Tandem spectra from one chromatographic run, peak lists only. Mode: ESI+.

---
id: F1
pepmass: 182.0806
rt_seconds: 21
x: [91.0538, 123.0909, 124.0977, 125.0452, 127.0609, 128.0626, 136.0749, 149.0714, 153.0398, 154.0427]
height: [4, 11, 4, 4, 89, 5, 3, 3, 100, 7]

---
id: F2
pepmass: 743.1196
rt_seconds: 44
x: [105.0694, 122.0950, 622.0292, 623.0306, 624.0296]
height: [14, 19, 100, 16, 4]

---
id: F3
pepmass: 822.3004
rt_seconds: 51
x: [132.1019, 188.0700, 203.1379, 205.0969, 245.0769, 402.1145, 531.1588, 622.0285, 623.0334, 715.2438]
height: [5, 26, 16, 10, 6, 6, 3, 100, 9, 4]

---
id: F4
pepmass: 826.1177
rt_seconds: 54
x: [188.0699, 189.0750, 203.1381, 205.0972, 622.0291, 623.0325]
height: [30, 4, 3, 14, 100, 14]

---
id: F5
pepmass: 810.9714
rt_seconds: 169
x: [126.0536, 128.0699, 138.0540, 168.0640, 170.0797, 188.0910, 189.0946, 204.0845, 218.0650, 405.1502, 421.1458, 423.1606, 608.2278, 609.2396]
height: [15, 22, 57, 23, 98, 100, 16, 22, 28, 17, 31, 13, 30, 14]

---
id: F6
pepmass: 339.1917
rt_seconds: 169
x: [120.0775, 204.1257, 221.1292, 222.1327, 223.1379, 257.1645, 275.1737, 303.1720, 304.1760, 321.1815, 322.1851, 339.1931]
height: [6, 12, 56, 11, 5, 5, 25, 100, 16, 90, 23, 66]

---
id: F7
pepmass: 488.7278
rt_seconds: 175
x: [120.0806, 121.0844, 175.1180, 177.1011, 187.1070, 205.0939, 255.1454, 256.1444, 272.1728, 276.1333, 288.0855, 343.2090, 344.2092, 458.2357]
height: [100, 12, 15, 17, 11, 6, 24, 8, 12, 10, 7, 28, 7, 19]

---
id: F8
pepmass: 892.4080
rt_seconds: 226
x: [184.0727, 212.0672, 229.0932, 261.0898, 328.1626, 329.1666, 344.1481, 361.1813, 568.2629, 604.2257, 628.3412, 629.3416, 791.3994, 892.4127]
height: [14, 16, 100, 20, 73, 18, 14, 15, 28, 22, 45, 19, 16, 19]

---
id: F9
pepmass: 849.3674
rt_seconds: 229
x: [216.0981, 226.0831, 229.1175, 244.0931, 245.0816, 326.1345, 343.1610, 344.1526, 472.2035, 507.2112, 587.2300, 700.3173, 701.3160, 849.3674]
height: [32, 10, 15, 100, 17, 10, 60, 23, 30, 12, 33, 19, 10, 23]

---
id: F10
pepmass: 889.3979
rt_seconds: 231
x: [227.1012, 342.1290, 343.1326, 413.2037, 441.1976, 528.1942, 554.2828, 599.2662, 627.2620, 628.2640, 703.3342, 740.3453, 741.3502, 889.3973]
height: [15, 77, 15, 15, 35, 25, 12, 12, 100, 31, 18, 37, 15, 20]

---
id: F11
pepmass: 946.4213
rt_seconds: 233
x: [227.1026, 342.1298, 441.1987, 457.1554, 554.2824, 567.2061, 585.2140, 666.2716, 684.2830, 685.2859, 703.3378, 797.3691, 798.3740, 946.4210]
height: [16, 73, 47, 21, 14, 18, 22, 17, 100, 44, 15, 57, 25, 57]

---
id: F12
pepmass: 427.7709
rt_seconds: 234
x: [84.0813, 86.0947, 99.0431, 102.0890, 115.0377, 123.1169, 129.0998, 159.0652, 188.0693, 201.1237, 216.1230, 217.1264, 242.1405, 285.1951]
height: [6, 5, 7, 8, 10, 14, 6, 32, 4, 4, 100, 5, 4, 4]

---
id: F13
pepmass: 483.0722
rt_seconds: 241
x: [246.9926, 291.0060, 304.0389, 325.9503, 326.9543, 332.0320, 347.0554, 348.0614, 349.0496, 364.9974, 383.0090, 426.0149, 465.0616, 483.0721]
height: [14, 27, 16, 100, 18, 35, 79, 53, 23, 11, 35, 16, 13, 73]

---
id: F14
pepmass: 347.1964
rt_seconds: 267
x: [201.1029, 301.1556, 329.1861, 330.1890, 347.1960]
height: [5, 12, 100, 20, 12]

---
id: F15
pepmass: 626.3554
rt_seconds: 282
x: [120.0791, 219.1503, 231.1125, 279.1704, 330.1832, 456.9889, 478.9899, 541.0065, 622.0296, 623.0305, 624.0322]
height: [5, 4, 13, 4, 6, 3, 5, 11, 6, 100, 27]

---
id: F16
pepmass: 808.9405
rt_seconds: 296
x: [120.0813, 129.1015, 133.0600, 171.1121, 199.1066, 216.0987, 233.1642, 234.1060, 261.1589, 313.1514, 331.1607, 332.1647, 374.2430, 804.6876]
height: [50, 26, 23, 36, 31, 21, 87, 23, 86, 23, 100, 22, 31, 19]

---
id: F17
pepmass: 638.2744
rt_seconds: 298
x: [130.0498, 162.0216, 177.0316, 179.0477, 231.0437, 233.0585, 283.1699, 285.1851, 286.1893, 288.0668, 306.0773, 308.0926, 317.1595, 592.2692]
height: [17, 19, 100, 49, 11, 7, 11, 27, 8, 18, 20, 42, 14, 16]

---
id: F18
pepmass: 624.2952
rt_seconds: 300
x: [477.9899, 540.0051, 558.0162, 622.0291]
height: [4, 10, 4, 100]

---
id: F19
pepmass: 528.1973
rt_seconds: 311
x: [137.0223, 141.1008, 192.0647, 193.0513, 232.0964, 249.1247, 275.1024, 275.1400, 277.1167, 294.1436, 295.1483, 468.1779, 469.1765, 510.1909]
height: [13, 14, 13, 11, 39, 18, 14, 9, 28, 23, 8, 100, 42, 14]

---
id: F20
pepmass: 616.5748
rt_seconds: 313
x: [84.0795, 86.0938, 129.1010, 136.0755, 166.0844, 331.9567, 371.9779, 393.9701, 413.9784, 457.9819, 475.9931, 477.9890, 540.0030, 558.0161]
height: [23, 45, 100, 52, 19, 17, 23, 35, 23, 17, 50, 41, 90, 44]

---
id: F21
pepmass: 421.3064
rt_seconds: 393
x: [219.1901, 220.1855, 235.9869, 253.9996, 261.1604, 261.1887, 279.1708, 279.2026, 297.1830, 403.2955, 421.3056]
height: [6, 6, 7, 8, 11, 8, 14, 11, 22, 6, 100]

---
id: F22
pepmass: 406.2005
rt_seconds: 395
x: [81.0683, 84.0798, 95.0871, 129.1028, 130.0851, 147.1136, 148.0027, 406.1997]
height: [3, 13, 4, 7, 19, 6, 10, 100]

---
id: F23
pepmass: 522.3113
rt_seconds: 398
x: [81.0688, 95.0850, 169.0712, 173.0199, 194.0664, 195.0737, 196.0828, 217.0575, 279.2330, 327.2326, 337.2731, 338.2790, 350.2732, 406.1948]
height: [7, 7, 10, 8, 100, 31, 11, 9, 14, 16, 35, 10, 8, 9]

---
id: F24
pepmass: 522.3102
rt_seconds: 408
x: [86.0967, 95.0858, 104.1064, 124.9992, 184.0729, 217.0574, 258.1094, 279.2314, 327.2350, 328.2383, 502.3271, 520.3396]
height: [4, 4, 21, 7, 100, 6, 4, 10, 28, 7, 4, 22]

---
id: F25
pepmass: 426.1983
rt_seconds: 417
x: [253.9990, 307.1931, 408.1858, 426.1984]
height: [7, 5, 4, 100]

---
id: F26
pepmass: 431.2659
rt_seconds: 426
x: [216.1484, 309.1968, 326.2253, 327.2099, 327.2554, 337.1926, 344.2329, 355.2499, 356.2519, 381.2283, 404.2558, 413.2545, 414.2584, 431.2657]
height: [5, 4, 5, 3, 3, 5, 4, 32, 8, 7, 3, 98, 25, 100]

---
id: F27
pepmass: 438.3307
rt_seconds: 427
x: [113.0708, 155.0099, 159.0757, 266.2839, 267.2867, 284.2940, 285.2991, 364.2624, 420.2856]
height: [5, 6, 8, 100, 22, 22, 5, 7, 5]

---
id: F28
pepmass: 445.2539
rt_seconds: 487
x: [377.2600, 443.3330]
height: [13, 100]

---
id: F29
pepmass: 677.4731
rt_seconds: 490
x: [323.1964, 324.2003, 377.2678, 398.2646, 399.2690, 400.2792, 401.2825]
height: [100, 18, 5, 29, 9, 25, 6]

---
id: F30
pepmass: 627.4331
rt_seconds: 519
x: [325.2131, 326.2160, 624.0330]
height: [100, 22, 18]

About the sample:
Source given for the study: food metagenome
Instrument: maXis
Method: C18 RP-UHPLC, positive ESI, maXis Impact
Extract: ethanol-water (19:1)
Material: ground meat
Strain: Kroger brand
Dataset: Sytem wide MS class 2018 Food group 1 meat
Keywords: meat, food, GFOP
MassIVE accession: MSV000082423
